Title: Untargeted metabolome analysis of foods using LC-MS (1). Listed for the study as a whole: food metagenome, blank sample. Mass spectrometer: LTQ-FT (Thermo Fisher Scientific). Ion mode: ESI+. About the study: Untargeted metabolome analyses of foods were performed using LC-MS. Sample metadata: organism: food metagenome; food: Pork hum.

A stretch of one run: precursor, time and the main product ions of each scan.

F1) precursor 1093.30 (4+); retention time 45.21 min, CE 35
1021.654:11 1035.094:34 1042.428:10 1055.351:17 1059.782:75 1060.911:9 1164.298:12 1175.352:14 1247.149:11 1273.396:12 1330.249:23 1330.885:42 1379.747:100 1984.352:21

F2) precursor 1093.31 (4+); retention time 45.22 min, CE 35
1030.664:21 1035.072:44 1055.321:20 1059.780:91 1060.697:18 1175.287:15 1237.881:15 1247.225:16 1330.740:78 1379.694:100 1910.406:16 1964.504:32 1987.642:16 1989.149:16

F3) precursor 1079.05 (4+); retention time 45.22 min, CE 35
993.511:12 1020.695:35 1041.518:19 1045.466:100 1156.299:18 1257.264:12 1311.554:56 1360.624:78 1930.386:44 1949.500:24 1967.621:19 1969.348:25 1970.944:16 1991.638:34

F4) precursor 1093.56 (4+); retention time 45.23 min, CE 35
1030.536:16 1035.135:40 1055.590:20 1059.971:69 1061.177:14 1164.557:13 1175.296:18 1247.505:24 1276.375:12 1330.774:81 1379.765:100 1380.563:18 1839.585:10 1989.448:42

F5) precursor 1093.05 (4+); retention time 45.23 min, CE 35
1034.981:35 1042.418:17 1055.167:35 1059.728:58 1060.903:11 1175.155:11 1237.629:20 1330.605:63 1379.514:100 1941.166:12 1955.233:39 1973.738:22 1990.114:11 1998.042:11

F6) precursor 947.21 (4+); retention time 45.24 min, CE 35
1935.708:3 1949.015:6 1952.856:2 1956.612:14 1964.010:15 1987.274:7 1989.085:100

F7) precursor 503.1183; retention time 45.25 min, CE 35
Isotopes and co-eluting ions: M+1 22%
255.068:100

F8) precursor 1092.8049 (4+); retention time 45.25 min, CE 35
1023.197:15 1030.550:13 1035.027:61 1042.566:19 1055.340:42 1059.928:100 1060.886:19 1175.220:17 1204.417:15 1247.250:25 1330.784:99 1379.778:96 1962.145:13 1969.303:15

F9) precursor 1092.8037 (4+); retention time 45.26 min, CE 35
1021.762:11 1035.117:39 1042.588:15 1055.459:22 1059.979:100 1061.398:11 1247.484:25 1273.971:11 1330.309:14 1331.036:51 1379.793:77 1959.979:39 1987.555:52 1999.906:12

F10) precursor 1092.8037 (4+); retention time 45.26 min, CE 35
993.777:12 1034.742:32 1055.152:17 1059.601:100 1060.605:27 1237.389:16 1247.047:24 1276.067:21 1330.476:60 1379.538:69 1937.937:18 1945.905:25 1951.748:13 1976.180:17

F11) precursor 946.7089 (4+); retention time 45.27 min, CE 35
889.113:43 913.867:99 1117.185:37 1166.037:33 1185.228:25 1218.240:20 1863.366:25 1877.203:10 1932.894:12 1960.228:100 1964.364:25 1977.168:26 1985.840:9 1999.764:10

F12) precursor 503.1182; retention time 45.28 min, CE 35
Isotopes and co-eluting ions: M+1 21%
255.070:100

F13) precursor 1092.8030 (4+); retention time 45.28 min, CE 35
1021.889:16 1035.159:54 1042.452:13 1055.415:33 1059.964:90 1061.088:19 1175.335:16 1247.616:19 1276.320:17 1330.396:13 1331.032:71 1379.935:100 1971.773:22 1990.484:24

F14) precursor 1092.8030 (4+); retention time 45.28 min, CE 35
1034.803:32 1055.228:27 1059.787:88 1060.909:16 1175.192:19 1247.311:27 1276.404:17 1330.536:70 1379.638:100 1888.146:18 1898.999:34 1967.956:40 1973.624:24 1984.674:21

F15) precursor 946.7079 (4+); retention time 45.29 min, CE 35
913.880:100 1116.959:41 1916.838:28 1937.480:49 1944.002:38 1946.427:66 1950.227:38 1958.414:43 1963.392:26 1964.736:36 1966.550:26 1973.246:29 1974.735:36 1990.324:38

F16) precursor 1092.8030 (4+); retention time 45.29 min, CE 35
998.393:14 1035.365:50 1055.585:22 1060.084:82 1061.224:25 1164.442:8 1175.365:17 1247.312:13 1270.403:9 1330.722:52 1331.454:26 1379.995:100 1946.447:12 1976.436:11

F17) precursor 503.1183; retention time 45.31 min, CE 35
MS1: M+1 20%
255.074:100

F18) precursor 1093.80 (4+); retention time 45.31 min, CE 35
1030.838:14 1034.957:22 1035.586:20 1053.112:12 1055.563:30 1060.146:97 1061.342:17 1175.363:14 1247.293:14 1276.576:14 1330.738:68 1331.530:17 1380.055:100 1965.156:13

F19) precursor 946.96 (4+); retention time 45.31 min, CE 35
889.008:27 913.802:100 1116.914:24 1122.203:17 1185.014:17 1909.134:20 1910.349:47 1920.606:95 1939.518:32 1945.487:38 1978.391:38 1988.375:22 1993.657:28 1996.039:65

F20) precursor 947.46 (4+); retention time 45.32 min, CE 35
889.258:28 914.021:100 1117.274:34 1166.246:20 1185.348:21 1904.619:10 1907.155:17 1935.309:10 1974.949:16 1980.746:24 1982.402:13 1987.828:14 1991.947:8 1999.182:75

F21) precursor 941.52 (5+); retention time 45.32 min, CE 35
430.311:27 512.401:44 640.535:12 697.299:24 730.412:12 794.495:27 810.390:12 923.594:27 924.476:15 1870.307:15 1965.508:24 1983.304:100 1986.199:20 1997.679:13

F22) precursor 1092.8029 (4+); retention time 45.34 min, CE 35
994.160:19 1030.772:17 1035.287:74 1055.533:50 1059.904:79 1060.646:99 1175.678:23 1247.487:23 1331.020:88 1379.921:100 1380.564:55 1936.150:25 1938.605:23 1985.285:45

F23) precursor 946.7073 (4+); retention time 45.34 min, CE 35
826.789:11 925.905:13 968.678:12 997.874:11 1909.851:100 1922.355:22 1943.816:16 1946.746:11 1960.594:17 1963.384:23 1967.428:11 1970.818:11 1981.901:15 1984.481:27

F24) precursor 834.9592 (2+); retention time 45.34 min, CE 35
421.205:19 686.514:36 720.910:25 730.471:39 769.550:20 787.467:21 817.590:15 882.614:34 939.625:100 983.559:32 1052.672:28 1139.670:23 1248.823:78 1440.817:41

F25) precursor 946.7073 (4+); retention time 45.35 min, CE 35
889.185:35 913.926:100 914.783:6 1117.288:30 1166.348:26 1185.233:23 1218.351:14 1917.384:73 1960.293:13 1970.171:5 1970.988:9 1971.701:10 1985.393:9 1992.945:36

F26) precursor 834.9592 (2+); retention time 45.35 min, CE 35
686.473:53 689.711:24 720.882:21 721.751:23 730.500:56 882.662:41 939.596:100 940.647:48 983.557:21 1052.728:39 1139.688:33 1248.804:60 1249.764:31 1440.842:31

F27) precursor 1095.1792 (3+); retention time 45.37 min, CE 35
1042.501:26 1121.042:100 1121.875:75 1177.602:34 1178.300:22 1241.618:13 1285.054:34 1285.925:42 1341.979:56 1342.721:17 1435.271:15 1931.819:16 1985.433:13 1996.612:19

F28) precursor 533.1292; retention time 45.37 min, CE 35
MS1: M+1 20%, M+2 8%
285.115:100

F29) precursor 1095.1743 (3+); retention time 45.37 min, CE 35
621.190:13 1024.502:9 1042.456:20 1121.045:100 1121.936:20 1177.520:32 1241.369:14 1242.058:11 1285.042:47 1285.810:23 1341.604:54 1342.403:17 1975.298:10 1990.070:75

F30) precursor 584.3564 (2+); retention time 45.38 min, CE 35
567.293:100

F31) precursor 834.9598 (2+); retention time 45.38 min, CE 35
624.899:24 686.556:55 730.366:37 787.427:27 817.521:26 882.552:50 939.587:100 940.569:30 983.549:44 1052.635:36 1248.756:83 1249.862:26 1440.807:52 1441.756:30

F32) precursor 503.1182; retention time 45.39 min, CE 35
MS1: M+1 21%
255.071:100 256.091:37

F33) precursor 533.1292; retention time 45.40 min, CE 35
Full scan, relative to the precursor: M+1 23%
285.099:100

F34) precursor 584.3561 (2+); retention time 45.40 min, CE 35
522.715:3 567.291:100

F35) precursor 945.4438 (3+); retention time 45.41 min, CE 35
1000.593:13 1871.466:23 1930.315:18 1936.526:26 1939.021:13 1950.335:24 1967.516:36 1973.071:100 1980.347:96 1981.120:22 1986.404:30 1987.780:54 1989.983:49 1990.832:48

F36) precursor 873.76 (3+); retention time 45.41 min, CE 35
788.734:29 796.161:28 996.123:18 996.860:18 1102.631:31 1928.995:15 1930.846:14 1935.754:31 1945.163:100 1973.612:35 1974.356:24 1977.849:19 1987.730:19 1992.921:81

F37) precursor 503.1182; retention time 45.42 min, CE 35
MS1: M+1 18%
255.048:100 256.062:77

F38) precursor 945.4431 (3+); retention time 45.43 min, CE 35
1210.774:3 1898.052:2 1911.585:2 1925.540:9 1945.212:3 1946.627:18 1967.950:39 1969.702:3 1972.586:100 1974.301:32 1976.800:3 1992.199:2 1996.602:87 1997.481:5

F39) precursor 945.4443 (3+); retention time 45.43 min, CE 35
415.281:10 845.685:3 933.881:2 1094.753:3 1108.532:3 1145.294:6 1201.724:17 1202.746:2 1210.790:100 1315.564:5 1316.266:6 1980.015:3 1982.453:2 1983.335:3

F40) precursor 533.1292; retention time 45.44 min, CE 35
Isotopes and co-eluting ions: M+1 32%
285.117:100

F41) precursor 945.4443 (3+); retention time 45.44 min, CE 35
415.195:5 933.654:2 1201.986:11 1210.947:58 1211.641:13 1316.138:8 1803.800:3 1958.307:100 1959.579:3 1977.344:3 1991.319:2 1992.980:2 1996.144:24

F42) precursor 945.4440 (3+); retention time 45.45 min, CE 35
1201.684:20 1210.713:65 1315.841:13 1915.087:16 1924.663:29 1925.278:32 1935.385:62 1942.166:14 1957.470:12 1958.109:14 1963.002:19 1987.970:32 1988.722:12 1992.511:100

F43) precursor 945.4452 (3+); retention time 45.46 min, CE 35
415.253:7 916.238:3 1201.740:15 1210.775:100 1315.753:10 1856.911:4 1928.939:2 1947.582:3 1961.931:3 1977.622:5 1982.195:11 1982.920:3 1988.311:4 1993.854:5

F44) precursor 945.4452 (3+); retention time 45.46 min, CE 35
1795.595:40 1886.340:9 1908.262:41 1924.499:7 1930.635:31 1932.314:8 1950.198:27 1955.670:7 1958.927:13 1971.787:25 1984.427:100 1993.569:43 1995.564:9 1999.646:9

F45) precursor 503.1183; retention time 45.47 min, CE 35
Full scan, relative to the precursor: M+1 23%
255.071:100 256.049:53

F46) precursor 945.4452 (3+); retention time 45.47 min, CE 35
415.238:8 916.594:2 934.575:4 1145.355:4 1192.838:3 1201.588:9 1202.213:13 1210.523:36 1211.173:100 1316.114:14 1936.495:12 1970.003:2 1993.118:8 1998.082:4

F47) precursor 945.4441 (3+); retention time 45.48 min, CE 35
415.273:6 845.451:3 1201.773:19 1210.739:100 1315.854:9 1943.738:4 1958.099:6 1977.867:2 1997.523:10

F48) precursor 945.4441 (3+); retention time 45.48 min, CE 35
1026.306:32 1096.867:14 1873.019:100 1931.261:98 1934.932:38 1949.210:49 1958.328:67 1965.946:76 1969.562:41 1980.790:18 1986.367:29 1990.941:94 1996.101:30 1996.993:16

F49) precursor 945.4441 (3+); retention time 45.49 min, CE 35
415.219:8 845.679:4 934.160:4 1202.040:10 1202.682:5 1210.618:35 1211.233:100 1316.211:11 1930.590:12 1937.584:11 1963.278:6 1977.499:5 1990.125:13 1995.240:5

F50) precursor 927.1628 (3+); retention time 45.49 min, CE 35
508.252:5 607.303:7 625.366:4 850.659:20 1020.869:4 1078.322:100 1127.805:19 1177.348:7 1959.609:5 1987.223:4 1990.100:7 1997.089:2

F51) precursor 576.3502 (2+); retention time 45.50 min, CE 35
441.374:6 447.527:2 461.299:11 461.917:4 504.060:12 510.917:2 518.003:100 519.148:2 567.455:7 711.449:11 712.527:4 921.601:19 922.602:7

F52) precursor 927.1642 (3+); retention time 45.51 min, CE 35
508.221:4 607.311:7 625.445:7 850.673:22 1020.913:3 1078.316:100 1127.827:21 1177.306:6 1981.767:10 1985.502:9 1992.560:3

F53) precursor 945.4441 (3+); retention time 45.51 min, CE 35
887.792:4 1074.176:4 1155.142:3 1210.560:11 1962.855:27 1965.206:3 1966.752:7 1969.512:4 1976.959:3 1981.514:3 1986.906:4 1995.004:7 1995.731:5 1997.765:100

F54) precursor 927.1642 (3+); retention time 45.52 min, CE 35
508.159:6 607.337:7 625.393:5 626.492:2 850.880:26 1078.371:100 1079.150:16 1127.926:18 1128.618:4 1177.329:6 1990.248:3 1994.255:2 1999.594:4

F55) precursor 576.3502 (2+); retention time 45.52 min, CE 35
441.277:6 461.341:13 461.967:4 503.997:15 517.988:100 553.444:2 567.357:7 711.492:13 712.575:3 921.580:21 922.598:8

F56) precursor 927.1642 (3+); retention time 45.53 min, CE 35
508.304:5 607.285:7 625.392:7 850.564:19 1020.761:4 1078.092:100 1078.793:3 1127.571:18 1177.140:8 1984.226:5 1986.523:9 1990.148:3 1991.882:9

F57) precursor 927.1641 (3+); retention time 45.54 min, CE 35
508.210:4 607.401:8 625.356:6 850.704:22 1020.885:4 1078.312:100 1127.861:23 1177.233:6 1177.871:2 1928.673:3

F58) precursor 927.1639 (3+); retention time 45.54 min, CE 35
508.176:5 607.376:8 625.407:6 850.842:21 1020.869:4 1078.418:100 1079.253:14 1127.861:21 1128.787:3 1177.418:9 1959.767:8

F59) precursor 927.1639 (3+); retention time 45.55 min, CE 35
508.403:4 607.332:8 625.424:7 850.632:23 1020.650:6 1078.123:100 1078.902:5 1127.625:28 1177.335:6 1924.086:4 1926.255:4 1945.591:8 1955.834:5 1965.871:12

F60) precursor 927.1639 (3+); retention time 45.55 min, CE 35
508.217:5 607.363:7 625.445:6 850.508:7 851.113:22 1078.468:100 1079.384:28 1127.995:21 1128.823:6 1177.381:5 1942.073:5 1963.341:5 1978.722:7 1983.601:5
